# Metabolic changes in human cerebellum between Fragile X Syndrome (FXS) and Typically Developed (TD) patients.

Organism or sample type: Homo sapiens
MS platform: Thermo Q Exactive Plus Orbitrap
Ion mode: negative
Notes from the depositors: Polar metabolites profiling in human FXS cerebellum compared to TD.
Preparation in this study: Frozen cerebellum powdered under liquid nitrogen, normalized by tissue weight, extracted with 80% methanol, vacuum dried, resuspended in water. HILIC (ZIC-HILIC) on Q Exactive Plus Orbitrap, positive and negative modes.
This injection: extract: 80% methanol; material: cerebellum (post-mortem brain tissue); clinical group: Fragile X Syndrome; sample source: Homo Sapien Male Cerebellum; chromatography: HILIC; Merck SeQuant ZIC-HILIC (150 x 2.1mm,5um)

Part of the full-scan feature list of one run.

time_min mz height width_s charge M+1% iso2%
0.41 166.061 3.0e4 15 - - -
0.41 133.059 2.3e4 7 - - -
0.41 115.050 2.3e4 23 - - -
0.43 133.991 1.8e5 16 - - -
0.43 91.029 1.3e5 22 - - -
0.43 150.066 9.3e4 15 - - -
0.43 131.035 7.9e4 6 - - -
0.43 105.045 6.9e4 23 - - -
0.43 124.050 6.2e4 16 - - -
0.43 138.066 5.8e4 22 - - -
0.43 162.066 5.4e4 28 - - -
0.43 175.062 4.5e4 23 - - -
0.43 125.035 4.0e4 20 - - -
0.43 96.055 2.8e4 9 - - -
0.43 133.040 1.9e4 7 - - -
0.43 199.097 1.8e4 13 - - -
0.43 212.094 1.8e4 6 - - -
0.45 149.046 3.1e4 15 - - -
0.45 116.024 2.7e4 7 - - -
0.48 172.142 2.6e4 16 - - -
0.50 84.008 1.7e5 15 - - -
0.50 134.894 1.6e5 12 - - -
0.50 202.073 2.2e4 9 - - -
0.55 133.991 1.8e5 12 - - -
0.55 97.028 2.6e4 10 - - -
0.55 156.066 2.4e4 12 - - -
0.55 106.917 2.3e4 32 - - -
0.58 82.960 1.9e4 19 - - -
0.60 91.029 1.2e5 7 - - -
0.60 172.062 4.5e4 10 - - -
0.60 173.046 3.1e4 29 - - -
0.60 93.000 2.2e4 25 - - -
0.60 111.044 2.1e4 10 - - -
0.63 138.030 2.3e4 7 - - -
0.63 95.979 2.3e4 73 - - -
0.63 100.003 1.9e4 6 - - -
0.63 209.001 1.8e4 15 - - -
0.65 82.028 1.0e5 16 - - -
0.65 107.024 7.2e4 9 - - -
0.65 122.035 6.4e4 9 - - -
0.65 173.082 4.7e4 10 - - -
0.65 189.077 3.9e4 28 - - -
0.65 152.046 3.7e4 9 - - -
0.65 190.073 2.8e4 7 - - -
0.65 161.082 2.7e4 9 - - -
0.65 165.077 2.5e4 12 - - -
0.65 134.071 2.4e4 7 - - -
0.65 156.920 2.4e4 12 - - -
0.65 201.077 2.3e4 15 - - -
0.67 150.066 8.4e4 16 - - -
0.67 131.035 8.3e4 12 - - -
0.67 163.062 7.4e4 10 - - -
0.67 198.078 5.4e4 7 - - -
0.67 147.067 5.3e4 7 - - -
0.67 111.055 5.1e4 15 - - -
0.67 110.035 3.8e4 19 - - -
0.67 93.008 3.3e4 12 - - -
0.67 216.089 2.8e4 6 - - -
0.67 161.045 2.6e4 16 - - -
0.67 127.050 2.5e4 7 - - -
0.67 146.035 2.5e4 6 - - -
0.67 210.078 2.5e4 7 - - -
0.67 184.062 2.2e4 16 - - -
0.67 160.051 2.0e4 9 - - -
0.67 230.104 1.9e4 7 - - -
0.67 191.093 1.8e4 7 - - -
0.70 97.028 2.2e4 6 - - -
0.72 87.044 1.1e5 28 - - -
0.72 169.086 2.4e4 35 - - -
0.72 93.016 2.3e4 25 - - -
0.72 150.001 1.9e4 26 - - -
0.72 189.131 1.8e4 7 - - -
0.75 116.071 2.8e4 6 - - -
0.75 209.949 2.0e4 20 - - -
0.77 250.037 2.1e4 4 - - -
0.80 133.991 1.8e5 13 - - -
0.84 121.028 1.8e5 19 - - -
0.84 131.035 2.9e4 7 - - -
0.87 131.070 2.4e4 70 - - -
0.87 199.097 1.9e4 57 - - -
0.89 183.138 2.2e4 44 - - -
0.89 99.007 1.9e4 6 - - -
0.92 213.149 2.3e4 22 - - -
0.92 82.960 2.0e4 6 - - -
0.94 138.066 3.7e4 12 - - -
0.94 131.035 2.9e4 9 - - -
0.94 153.991 2.0e4 18 - - -
0.97 122.032 1.9e4 23 - - -
0.99 213.143 1.9e4 31 - - -
1.02 122.024 1.9e4 32 - - -
1.04 156.920 1.9e4 22 - - -
1.06 124.000 2.0e4 9 - - -
1.06 189.131 1.9e4 12 - - -
1.06 146.060 1.8e4 16 - - -
1.09 83.024 1.4e5 7 - - -
1.11 159.918 2.7e4 59 - - -
1.11 122.966 1.9e4 61 - - -
1.14 121.028 1.8e5 6 - - -
1.16 82.029 1.9e5 6 - - -
1.16 186.078 1.8e5 6 - - -
